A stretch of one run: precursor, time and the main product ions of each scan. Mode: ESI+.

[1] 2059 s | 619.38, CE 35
strong (>30%): 323.28 341.35 392.24
medium (5-30%): 210.11 279.19 306.31 313.18 324.23 342.30 393.41
weak (<5%): 197.23 280.34 601.45 602.46

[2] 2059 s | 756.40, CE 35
strong (>30%): 494.33
medium (5-30%): 364.28 382.30 397.38 400.35 449.36 466.34 476.34 477.35 641.51 738.48 739.54
weak (<5%): 336.24 379.27

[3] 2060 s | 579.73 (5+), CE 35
strong (>30%): 667.63
medium (5-30%): 544.79 549.42 554.51 556.12 639.42 663.14 775.39 1994.61 1995.32
weak (<5%): 550.04 567.72 571.39 635.09

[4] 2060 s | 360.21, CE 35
strong (>30%): 247.13 342.12 343.12
medium (5-30%): 117.99 229.14 243.00 244.09 248.19
weak (<5%): 187.06 212.06 225.11 226.08 324.09 325.29

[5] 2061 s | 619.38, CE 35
strong (>30%): 279.18 323.25 341.28 392.23
medium (5-30%): 197.11 280.20 306.20 313.28 324.25 342.35 393.39
weak (<5%): 278.48 438.36 601.40

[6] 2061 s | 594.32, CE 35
strong (>30%): 337.21 365.30 577.47
medium (5-30%): 183.11 230.20 252.10 440.25 462.28 576.73
weak (<5%): 263.30 480.26 497.37 578.40

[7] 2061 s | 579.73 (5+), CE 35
strong (>30%): 667.60
medium (5-30%): 544.99 549.42 554.61 639.26 663.19 688.36 818.17 1937.50 1955.20 1975.42 1977.39 1991.84 1994.30

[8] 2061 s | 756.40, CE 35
strong (>30%): 494.39
medium (5-30%): 364.37 382.19 397.33 449.38 476.34 477.39 641.54 738.50 739.40
weak (<5%): 379.30 400.20 466.46 591.52

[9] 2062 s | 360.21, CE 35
strong (>30%): 342.29 343.14
medium (5-30%): 117.95 243.11 244.08 247.14 325.14
weak (<5%): 118.97 216.19 224.94 226.06 229.28 248.25

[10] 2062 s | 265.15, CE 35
strong (>30%): 120.03 219.12
medium (5-30%): 247.09
weak (<5%): 117.97 248.21

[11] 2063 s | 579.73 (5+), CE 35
strong (>30%): 667.65
medium (5-30%): 544.89 549.42 554.59 634.94 639.26 663.23 689.24 692.86 818.25 1945.91 1969.85 1978.60 1985.26

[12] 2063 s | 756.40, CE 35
strong (>30%): 494.32
medium (5-30%): 364.29 382.21 397.42 449.27 466.34 476.37 477.38 641.53 738.50 739.44
weak (<5%): 339.29 400.29 513.31

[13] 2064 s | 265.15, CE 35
strong (>30%): 119.98 219.08
medium (5-30%): 247.02
weak (<5%): 118.09 248.12

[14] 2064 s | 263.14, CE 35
strong (>30%): 103.98 166.03 217.11 245.13 246.20
medium (5-30%): 120.20 166.86 215.20
weak (<5%): 116.06 131.65 149.68 150.29 189.04 254.65

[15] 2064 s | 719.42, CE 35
strong (>30%): 360.20
medium (5-30%): 342.17 651.61 702.21 710.23
weak (<5%): 215.28 243.09 366.33 420.44 569.17 591.12 625.78 627.61 690.81

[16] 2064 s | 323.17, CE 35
strong (>30%): 175.08 263.16 264.14 305.17 306.15
medium (5-30%): 114.97 150.10 158.04 245.16 288.14 289.22
weak (<5%): 113.85 156.98 277.27

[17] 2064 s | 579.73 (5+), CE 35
strong (>30%): 667.64
medium (5-30%): 545.13 549.45 635.25 639.17 663.13 692.72 1938.58 1962.54 1970.16 1995.18 1996.92
weak (<5%): 559.97 1955.08

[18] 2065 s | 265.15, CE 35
strong (>30%): 119.93 219.12
medium (5-30%): 247.07
weak (<5%): 118.00 248.13

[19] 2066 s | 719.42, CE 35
strong (>30%): 360.26
medium (5-30%): 342.10
weak (<5%): 225.18 243.02 382.09 443.17 627.81 701.51

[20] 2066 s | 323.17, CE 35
strong (>30%): 175.09 263.11 264.24 305.17 306.18
medium (5-30%): 115.01 150.08 158.14 245.13 288.18 289.24
weak (<5%): 116.01 260.14 277.32

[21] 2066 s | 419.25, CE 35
strong (>30%): 219.15 314.07
medium (5-30%): 201.00 269.09 401.25

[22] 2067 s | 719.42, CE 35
strong (>30%): 360.25
medium (5-30%): 342.24
weak (<5%): 194.90 243.17 314.14 504.46 594.79 621.91 631.61 701.39 702.42

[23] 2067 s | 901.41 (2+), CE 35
strong (>30%): 854.52 1057.56 1219.68 1348.45 1510.58
medium (5-30%): 292.16 529.30 610.12 657.24 674.69 755.57 948.41 1378.73 1774.76

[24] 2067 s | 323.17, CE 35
strong (>30%): 175.12 263.10 264.18 305.17
medium (5-30%): 115.03 149.93 158.09 245.24 288.16 289.15 306.21
weak (<5%): 165.97 260.14 277.26

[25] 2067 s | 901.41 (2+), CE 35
strong (>30%): 453.76 689.78 854.76 1057.54 1219.28 1348.68 1510.60 1794.78
medium (5-30%): 526.39 541.30 610.41 798.98 1028.32 1148.88

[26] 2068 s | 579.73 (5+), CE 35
strong (>30%): 667.65
medium (5-30%): 545.34 549.53 554.53 571.34 634.98 639.22 663.08 688.38 692.58 1942.15 1951.27 1956.86 1979.34

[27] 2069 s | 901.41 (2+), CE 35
strong (>30%): 1348.63
medium (5-30%): 472.23 854.57 929.14 1202.74 1219.71 1428.28 1462.04 1510.42 1734.48 1760.87 1767.02 1788.15 1797.45

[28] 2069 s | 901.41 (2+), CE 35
strong (>30%): 755.76 854.62 1057.54 1219.63 1348.53 1510.63
medium (5-30%): 274.23 291.97 529.36 610.28 674.70 746.84 835.23 948.27

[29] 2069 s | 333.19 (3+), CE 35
strong (>30%): 263.12 318.17 321.72 368.32 378.94 425.92 434.21 442.99 494.36
medium (5-30%): 242.03 312.00 359.92 416.97 434.99

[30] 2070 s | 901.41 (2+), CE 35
strong (>30%): 755.87 854.55 1057.65 1058.59 1219.47 1220.55 1348.52 1349.63 1510.54
medium (5-30%): 274.19 292.10 610.52 855.55 1511.63

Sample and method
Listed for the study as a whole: food metagenome, blank sample
Acquired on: LTQ-FT (Thermo Fisher Scientific)
Run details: food: Cheese (Parmesan); organism: food metagenome
Dataset: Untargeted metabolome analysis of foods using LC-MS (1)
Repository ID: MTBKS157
